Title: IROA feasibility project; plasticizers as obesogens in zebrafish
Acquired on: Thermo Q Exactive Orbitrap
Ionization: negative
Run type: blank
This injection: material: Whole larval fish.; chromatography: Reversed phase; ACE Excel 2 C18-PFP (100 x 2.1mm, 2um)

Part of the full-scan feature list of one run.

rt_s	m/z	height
40	398.742	3.9e5
40	599.599	3.7e5
40	659.556	3.6e5
40	698.563	3.3e5
40	632.576	3.2e5
40	662.573	3.0e5
40	604.615	2.9e5
40	170.833	2.5e5
40	605.610	2.5e5
40	584.639	2.4e5
40	660.550	2.4e5
40	691.547	2.2e5
40	692.549	2.1e5
40	598.599	2.1e5
40	609.630	2.0e5
40	833.429	2.0e5
40	661.574	2.0e5
40	511.663	1.9e5
40	575.635	1.8e5
40	866.415	1.7e5
41	454.704	1.8e6
41	568.621	1.4e6
41	510.667	1.2e6
41	456.699	1.0e6
41	686.539	8.6e5
41	450.708	8.1e5
41	340.783	6.6e5
41	657.556	3.9e5
41	600.595	3.8e5
41	458.698	3.7e5
41	742.475	3.7e5
41	566.629	3.1e5
41	748.486	2.8e5
41	745.489	2.7e5
41	603.618	2.6e5
41	918.361	2.3e5
41	751.509	1.7e5
41	921.365	1.7e5
41	775.467	1.7e5
41	924.370	1.7e5
